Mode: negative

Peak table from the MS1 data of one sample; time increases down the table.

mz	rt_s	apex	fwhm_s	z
262.821	418	9.1e0	9	-
436.044	418	9.1e0	16	-
114.939	418	5.1e0	7	-
306.789	419	1.4e1	7	-
117.930	419	8.1e0	9	-
246.936	420	1.4e1	18	-
115.918	420	1.3e1	6	-
362.733	420	8.1e0	6	-
202.893	421	7.1e0	9	-
148.903	422	1.7e1	17	-
143.901	422	1.5e1	14	-
188.881	424	6.1e0	15	-
248.936	425	1.4e1	9	-
250.939	426	1.5e1	13	-
308.788	426	1.2e1	10	-
117.928	426	1.0e1	8	-
115.923	427	2.1e1	18	-
142.899	427	1.9e1	15	-
259.814	427	6.1e0	7	-
143.897	429	2.1e1	51	-
174.865	430	1.3e1	7	-
256.822	430	6.1e0	6	-
240.861	431	1.0e1	13	-
216.829	431	5.1e0	10	-
140.900	432	1.5e1	28	-
142.945	432	3.0e0	8	-
188.879	433	5.1e0	11	-
178.844	434	1.5e1	18	-
214.830	434	7.1e0	12	-
260.820	434	7.1e0	11	-
146.935	435	1.3e1	8	-
298.789	436	9.9e0	7	-
145.900	436	9.1e0	6	-
137.007	437	1.0e1	22	-
146.901	438	2.1e1	7	-
140.897	439	1.5e1	10	-
300.791	439	1.2e1	7	-
291.183	439	4.1e0	4	-
102.950	441	1.1e1	18	-
202.897	442	1.1e1	11	-
112.982	442	4.1e0	7	-
302.780	443	1.8e1	10	-
148.903	443	1.4e1	15	-
117.927	443	8.1e0	7	-
364.773	443	3.0e0	9	-
200.891	444	1.7e1	10	-
248.940	446	9.1e0	7	-
192.885	446	6.1e0	8	-
117.933	447	9.1e0	10	-
134.893	447	6.6e0	23	-
118.926	447	6.1e0	15	-
136.894	448	7.6e0	7	-
101.970	448	7.1e0	9	-
310.784	449	7.1e0	9	-
190.889	450	1.6e1	7	-
304.778	450	1.2e1	6	-
220.830	450	7.7e0	8	-
125.873	450	3.0e0	14	-
322.751	451	5.1e0	5	-
246.857	452	1.2e1	12	-
184.892	452	7.1e0	7	-
496.724	452	6.1e0	10	-
244.849	454	1.0e1	6	-
174.864	454	9.1e0	5	-
200.890	455	1.4e1	7	-
104.932	455	5.1e0	7	-
154.947	456	6.1e0	9	-
161.895	457	2.4e1	12	-
307.785	458	1.0e1	9	-
439.223	458	8.1e0	8	-
611.344	458	3.0e0	7	-
137.011	459	1.2e1	4	-
112.986	459	7.1e0	11	-
178.847	460	1.7e1	8	-
145.899	460	1.5e1	19	-
148.899	460	1.3e1	6	-
140.902	460	1.2e1	10	-
248.943	460	1.2e1	8	-
174.859	461	8.1e0	7	-
144.896	462	2.5e1	7	-
117.928	462	1.2e1	11	-
238.869	462	9.1e0	9	-
188.887	462	9.1e0	22	-
101.967	462	8.8e0	10	-
104.927	462	4.1e0	8	-
142.893	463	1.8e1	28	-
102.933	463	1.4e1	9	-
485.240	463	1.0e1	9	-
178.843	464	1.5e1	8	-
118.929	464	6.1e0	12	-
103.921	464	6.1e0	8	-
202.900	464	6.1e0	8	-
101.935	465	7.1e0	5	-
302.781	466	1.4e1	13	-
137.007	466	1.3e1	12	-
247.938	466	1.0e1	10	-
137.010	467	1.2e1	12	-
163.891	468	8.1e0	9	-
216.829	469	7.1e0	9	-
142.899	472	1.2e1	10	-
310.784	472	1.0e1	10	-
344.860	473	7.1e0	9	-
129.934	473	5.1e0	7	-
146.937	474	1.2e1	10	-
174.864	475	1.2e1	9	-
114.937	476	7.1e0	8	-
145.899	477	1.3e1	11	-
134.894	477	9.1e0	11	-
304.791	479	1.7e1	13	-
248.935	480	1.4e1	9	-
250.945	481	1.1e1	14	-
148.901	482	1.3e1	13	-
117.931	482	9.2e0	11	-
174.861	482	6.1e0	6	-
146.933	483	1.2e1	16	-
167.889	483	3.0e0	9	-
101.968	486	8.8e0	5	-
304.775	487	1.5e1	6	-
180.849	487	1.1e1	9	-
303.782	487	9.1e0	10	-
258.825	488	8.1e0	8	-
344.848	488	7.1e0	9	-
136.891	489	7.1e0	13	-
300.787	489	6.7e0	10	-
178.840	490	1.5e1	11	-
148.903	493	9.1e0	9	-
220.826	494	6.4e0	8	-
186.886	495	6.1e0	6	-
146.898	496	2.6e1	35	-
145.900	496	1.6e1	12	-
303.801	496	7.1e0	10	-
217.829	496	5.4e0	9	-
176.855	497	1.8e1	8	-
178.843	497	1.5e1	6	-
187.882	497	6.1e0	8	-
103.921	497	5.1e0	5	-
143.900	498	2.0e1	36	-
140.898	498	1.9e1	12	-
174.869	501	1.9e1	13	-
200.893	502	1.6e1	45	-
137.009	502	1.2e1	12	-
401.800	502	7.1e0	7	-
270.861	503	1.1e1	15	-
102.933	506	1.2e1	15	-
340.854	506	5.1e0	9	-
134.892	507	7.1e0	5	-
219.860	508	4.1e0	8	-
177.886	508	3.0e0	7	-
169.874	509	6.1e0	8	-
158.890	510	2.2e1	7	-
112.983	510	1.0e1	9	-
201.151	511	4.1e0	11	-
401.807	512	9.1e0	10	-
140.898	513	1.8e1	7	-
250.942	513	1.1e1	17	-
148.896	513	1.0e1	9	-
306.784	513	9.1e0	10	-
100.932	515	1.7e1	32	-
188.888	515	9.0e0	14	-
200.892	517	2.4e1	36	-
429.810	517	8.1e0	9	-
436.041	517	5.1e0	10	-
103.919	518	8.1e0	8	-
176.855	519	1.9e1	10	-
245.866	519	6.0e0	9	-
178.844	520	1.3e1	7	-
100.935	520	1.2e1	12	-
148.904	521	1.3e1	7	-
137.011	521	1.2e1	23	-
190.883	521	7.1e0	12	-
104.930	521	5.1e0	8	-
113.928	521	4.1e0	12	-
246.936	522	1.2e1	8	-
270.867	522	1.1e1	12	-
318.767	522	5.1e0	8	-
172.957	522	4.1e0	27	-
402.795	523	4.1e0	8	-
401.808	524	9.8e0	6	-
247.942	525	7.3e0	7	-
184.897	525	6.1e0	7	-
262.817	526	1.0e1	8	-
103.922	526	5.1e0	7	-
248.937	527	9.1e0	24	-
146.936	529	1.0e1	10	-
117.929	530	1.8e1	15	-
217.863	530	5.1e0	11	-
104.928	530	3.0e0	9	-
112.986	531	1.0e1	8	-
305.791	531	8.1e0	6	-
244.858	531	6.1e0	8	-
264.826	532	7.1e0	8	-
154.942	532	4.1e0	4	-
308.783	533	1.1e1	20	-
134.894	533	9.4e0	4	-
118.928	533	8.1e0	20	-
143.899	535	1.9e1	13	-
104.928	535	3.0e0	9	-
250.939	537	9.2e0	15	-
633.018	537	8.1e0	7	-
103.922	537	5.1e0	12	-
190.893	538	8.9e0	10	-
215.159	538	5.1e0	11	-
624.981	538	4.1e0	8	-
635.013	539	2.4e1	18	-
148.899	539	1.2e1	9	-
218.827	540	5.1e0	9	-
137.006	541	1.3e1	9	-
580.080	541	4.1e0	9	-
678.002	542	1.5e1	8	-
180.857	542	1.1e1	13	-
118.925	542	1.0e1	10	-
447.140	542	8.7e0	8	-
174.864	543	1.7e1	12	-
117.927	544	1.3e1	7	-
316.861	544	7.1e0	7	-
176.849	545	1.8e1	5	-
145.896	545	9.1e0	10	-
134.891	545	6.1e0	9	-
784.933	546	7.3e0	11	-
100.933	547	1.9e1	19	-
143.896	547	1.8e1	6	-
246.857	547	1.3e1	5	-
240.863	547	1.2e1	12	-
192.891	547	7.1e0	11	-
318.757	547	5.1e0	11	-
166.895	547	3.0e0	11	-
146.901	548	2.6e1	17	-
447.133	549	1.0e1	9	-
305.779	549	9.1e0	9	-
112.990	549	8.1e0	11	-
112.986	550	9.1e0	7	-
143.899	551	2.1e1	4	-
178.844	551	1.6e1	26	-
181.893	551	5.1e0	5	-
258.820	552	1.1e1	9	-
104.929	553	7.1e0	13	-
142.897	554	1.1e1	5	-
102.943	554	1.0e1	4	-
114.936	555	8.1e0	6	-
261.827	555	8.1e0	9	-
457.767	556	5.1e0	10	-
145.896	557	1.2e1	10	-
628.668	557	3.0e0	9	-
200.892	558	2.5e1	22	-
140.901	558	1.4e1	26	-
236.104	558	1.3e1	7	-
134.891	558	8.1e0	8	-
304.781	559	9.1e0	9	-
368.975	560	9.1e0	7	-
117.926	561	1.5e1	15	-
260.822	561	9.1e0	6	-
305.802	561	8.1e0	12	-
184.886	562	5.1e0	12	-
137.008	563	1.1e1	19	-
250.942	563	9.1e0	12	-
100.934	564	1.9e1	34	-
176.855	566	1.6e1	13	-
245.813	567	6.1e0	8	-
134.894	568	7.1e0	4	-
154.946	568	5.1e0	12	-
142.896	569	1.2e1	8	-
259.821	569	8.1e0	10	-
161.893	570	2.6e1	44	-
175.866	570	4.1e0	10	-
146.898	572	2.4e1	31	-
143.898	572	2.1e1	12	-
308.787	572	7.1e0	12	-
101.968	572	6.1e0	15	-
246.938	573	7.1e0	6	-
174.865	574	1.5e1	14	-
188.890	574	7.1e0	10	-
306.790	574	7.1e0	14	-
291.806	574	3.0e0	7	-
148.900	575	1.5e1	7	-
183.004	575	6.7e0	8	-
200.898	578	2.1e1	8	-
262.819	578	1.0e1	30	-
302.787	578	9.0e0	12	-
300.875	580	5.1e0	15	-
368.974	581	2.1e1	19	-
102.930	581	4.7e0	9	-
198.899	582	6.1e0	6	-
146.896	583	2.6e1	19	-
240.866	583	1.1e1	9	-
112.987	586	6.4e0	10	-
102.952	587	1.0e1	6	-
146.935	587	7.3e0	15	-
118.922	587	6.1e0	9	-
229.170	587	4.1e0	9	-
143.898	588	1.6e1	7	-
202.894	588	1.1e1	7	-
134.895	589	8.1e0	8	-
188.887	589	7.0e0	12	-
136.890	589	6.8e0	12	-
250.936	589	6.1e0	10	-
429.804	590	8.1e0	23	-
148.903	591	1.2e1	15	-
112.983	591	9.5e0	7	-
104.930	591	6.1e0	7	-
175.873	591	5.1e0	8	-
178.848	593	1.3e1	5	-
270.860	593	1.0e1	15	-
174.863	594	1.4e1	10	-
137.012	594	1.3e1	11	-
246.936	594	6.1e0	14	-
140.900	595	1.4e1	19	-
260.817	595	1.0e1	7	-
320.757	595	6.6e0	8	-
146.898	597	2.2e1	15	-
143.902	597	1.0e1	6	-
401.799	597	6.1e0	14	-
166.888	598	4.1e0	6	-
178.845	600	1.5e1	16	-
187.885	600	7.1e0	7	-
256.821	600	5.1e0	10	-
300.867	601	4.1e0	13	-
136.893	602	7.1e0	6	-
143.899	603	1.6e1	11	-
240.857	604	9.6e0	5	-
101.933	604	4.2e0	5	-
112.985	605	9.1e0	8	-
190.884	605	8.1e0	11	-
256.829	605	6.1e0	10	-
117.928	606	1.6e1	35	-
270.869	606	1.1e1	11	-
134.895	606	1.0e1	14	-
148.903	607	1.1e1	13	-
114.936	607	5.7e0	7	-
158.896	608	2.6e1	14	-
174.867	608	2.0e1	9	-
143.901	608	1.0e1	8	-
103.922	609	5.1e0	14	-
303.793	610	6.1e0	9	-
246.944	611	4.1e0	6	-
102.945	613	1.9e1	14	-
190.891	613	1.0e1	14	-
306.775	614	1.0e1	8	-
166.896	615	4.1e0	7	-
137.008	616	1.3e1	22	-
256.825	616	1.2e1	10	-
114.937	616	1.0e1	8	-
259.814	616	7.9e0	8	-
200.892	617	2.4e1	19	-
180.844	617	1.2e1	7	-
140.901	617	1.2e1	13	-
114.932	617	8.1e0	5	-
302.779	617	5.1e0	9	-
243.191	617	3.0e0	7	-
311.209	618	5.1e0	10	-
143.899	619	2.0e1	26	-
187.890	620	6.1e0	17	-
183.004	620	4.1e0	8	-
270.867	621	1.0e1	5	-
145.899	623	8.1e0	9	-
117.925	625	1.0e1	8	-
134.897	625	8.1e0	8	-
320.745	625	6.5e0	7	-
101.968	625	5.9e0	11	-
154.949	625	5.2e0	8	-
144.896	626	1.8e1	8	-
125.929	626	5.1e0	18	-
261.823	627	6.1e0	12	-
186.890	627	5.6e0	11	-
146.897	628	2.5e1	16	-
143.894	628	1.4e1	8	-
178.844	629	1.8e1	10	-
112.986	631	1.3e1	9	-
114.934	631	9.1e0	5	-
104.928	631	4.1e0	9	-
164.893	632	2.6e1	10	-
161.894	632	2.4e1	49	-
189.882	632	4.1e0	15	-
134.894	633	1.1e1	24	-
262.814	633	9.1e0	6	-
144.925	633	8.2e0	8	-
117.928	634	1.5e1	6	-
118.927	636	1.0e1	21	-
189.882	636	4.1e0	15	-
102.932	638	7.1e0	18	-
246.936	638	6.1e0	11	-
202.891	640	9.1e0	10	-
250.941	641	8.1e0	5	-
418.970	642	8.9e0	14	-
158.893	643	2.6e1	9	-
117.929	644	1.5e1	5	-
146.936	644	1.1e1	11	-
101.969	644	5.1e0	10	-
246.859	645	7.1e0	6	-
137.011	646	1.0e1	9	-
183.009	646	4.1e0	7	-
146.899	647	2.1e1	22	-
144.889	647	1.9e1	28	-
178.841	647	1.4e1	12	-
320.759	648	7.1e0	16	-
154.945	649	8.1e0	11	-
485.285	649	6.1e0	7	-
118.923	650	1.7e1	9	-
190.883	651	5.1e0	7	-
256.832	653	4.7e0	5	-
188.885	654	4.1e0	8	-
